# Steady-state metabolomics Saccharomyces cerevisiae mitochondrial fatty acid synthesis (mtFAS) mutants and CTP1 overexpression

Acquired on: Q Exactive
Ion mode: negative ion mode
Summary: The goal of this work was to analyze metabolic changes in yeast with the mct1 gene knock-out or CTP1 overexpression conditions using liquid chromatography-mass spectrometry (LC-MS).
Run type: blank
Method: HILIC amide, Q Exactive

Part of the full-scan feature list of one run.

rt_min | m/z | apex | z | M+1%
17.44 | 116.929 | 4.5e6 | - | -
17.44 | 194.906 | 3.8e6 | - | -
17.44 | 134.895 | 1.7e6 | - | -
17.48 | 98.025 | 1.5e6 | - | -
17.51 | 85.004 | 1.2e6 | - | -
17.52 | 194.906 | 3.4e6 | - | -
17.52 | 75.009 | 2.5e6 | - | -
17.54 | 75.009 | 1.7e6 | - | -
17.62 | 75.009 | 2.2e6 | - | -
17.66 | 75.009 | 2.4e6 | - | -
17.74 | 98.025 | 1.5e6 | - | -
17.79 | 98.025 | 1.5e6 | - | -
17.93 | 85.004 | 1.2e6 | - | -
17.93 | 75.009 | 2.9e6 | - | -
17.99 | 75.009 | 2.8e6 | 1 | 3
18.11 | 85.004 | 1.1e6 | - | -
18.15 | 75.009 | 2.8e6 | - | -
18.15 | 98.025 | 1.3e6 | - | -
18.15 | 85.004 | 1.0e6 | - | -
18.24 | 98.025 | 1.4e6 | - | -
18.26 | 194.906 | 3.5e6 | - | -
18.26 | 134.895 | 1.6e6 | - | -
18.29 | 75.009 | 2.6e6 | - | -
18.31 | 98.025 | 1.2e6 | - | -
18.35 | 75.009 | 2.4e6 | - | -
18.36 | 98.025 | 1.3e6 | - | -
18.40 | 98.025 | 1.2e6 | - | -
18.47 | 98.025 | 1.0e6 | - | -
18.58 | 75.009 | 2.1e6 | - | -
18.66 | 75.009 | 1.6e6 | - | -
18.70 | 75.009 | 1.5e6 | - | -
18.78 | 75.009 | 2.0e6 | - | -
18.80 | 234.976 | 1.1e6 | 1 | 7
18.81 | 134.895 | 3.3e6 | 1 | 1
19.14 | 75.009 | 1.1e6 | - | -
